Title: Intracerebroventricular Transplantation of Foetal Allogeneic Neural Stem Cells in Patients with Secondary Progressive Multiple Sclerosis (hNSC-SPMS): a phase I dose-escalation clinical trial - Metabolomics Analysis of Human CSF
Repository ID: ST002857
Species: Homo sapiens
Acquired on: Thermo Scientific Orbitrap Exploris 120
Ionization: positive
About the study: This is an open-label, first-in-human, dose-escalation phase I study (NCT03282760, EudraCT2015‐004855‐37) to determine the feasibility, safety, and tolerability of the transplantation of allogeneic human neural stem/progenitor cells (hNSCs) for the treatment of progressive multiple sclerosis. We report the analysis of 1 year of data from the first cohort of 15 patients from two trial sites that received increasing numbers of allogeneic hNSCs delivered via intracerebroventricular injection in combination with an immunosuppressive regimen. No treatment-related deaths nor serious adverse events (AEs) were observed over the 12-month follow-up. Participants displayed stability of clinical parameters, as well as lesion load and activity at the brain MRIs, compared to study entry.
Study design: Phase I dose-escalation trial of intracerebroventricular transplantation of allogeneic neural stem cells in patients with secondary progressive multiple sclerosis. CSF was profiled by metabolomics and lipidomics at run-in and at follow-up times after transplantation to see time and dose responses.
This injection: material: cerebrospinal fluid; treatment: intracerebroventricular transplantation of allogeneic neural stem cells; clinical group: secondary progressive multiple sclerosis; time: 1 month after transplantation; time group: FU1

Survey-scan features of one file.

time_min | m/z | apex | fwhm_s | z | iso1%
2.12 | 227.057 | 2.5e5 | 1 | - | -
2.12 | 768.555 | 1.9e5 | 19 | - | -
2.12 | 183.986 | 1.8e5 | 1 | - | -
2.12 | 785.530 | 1.5e5 | 10 | - | -
2.12 | 265.090 | 1.4e5 | 1 | - | -
2.12 | 818.606 | 1.2e5 | 15 | 1 | 82
2.12 | 706.539 | 1.2e5 | 12 | - | -
2.12 | 250.038 | 1.1e5 | 1 | - | -
2.12 | 820.622 | 1.1e5 | 11 | - | -
2.12 | 208.032 | 1.1e5 | 2 | - | -
2.12 | 810.655 | 8.4e4 | 12 | - | -
2.12 | 779.604 | 6.6e4 | 2 | - | -
2.13 | 766.575 | 5.5e5 | 14 | - | -
2.13 | 151.112 | 3.1e5 | 2 | - | -
2.13 | 789.620 | 2.7e5 | 14 | - | -
2.13 | 797.625 | 1.5e5 | 11 | - | -
2.13 | 151.123 | 1.3e5 | 1 | - | -
2.13 | 742.197 | 9.2e4 | 5 | - | -
2.13 | 822.536 | 7.0e4 | 4 | - | -
2.13 | 813.053 | 5.3e4 | 3 | - | -
2.13 | 279.093 | 7.4e5 | 1 | - | -
2.13 | 313.237 | 5.1e5 | 1 | - | -
2.13 | 109.065 | 2.0e5 | 1 | - | -
2.13 | 822.637 | 1.0e5 | 4 | 1 | 49
2.13 | 816.553 | 9.2e4 | 5 | 2 | 88
2.13 | 113.017 | 6.3e4 | 5 | - | -
2.13 | 300.261 | 4.7e4 | 3 | - | -
2.14 | 145.979 | 3.4e5 | 8 | - | -
2.14 | 241.074 | 2.2e5 | 1 | - | -
2.14 | 352.291 | 2.0e5 | 5 | - | -
2.14 | 205.017 | 1.6e5 | 8 | - | -
2.14 | 209.154 | 1.3e5 | 1 | - | -
2.14 | 433.772 | 7.6e4 | 1 | - | -
2.14 | 707.542 | 5.1e4 | 5 | - | -
2.14 | 776.233 | 5.4e5 | 6 | 1 | 62
2.14 | 299.104 | 4.3e5 | 1 | - | -
2.14 | 783.070 | 3.2e5 | 4 | - | -
2.14 | 97.514 | 2.6e5 | 4 | - | -
2.14 | 757.558 | 2.1e5 | 22 | - | -
2.14 | 130.522 | 1.3e5 | 4 | - | -
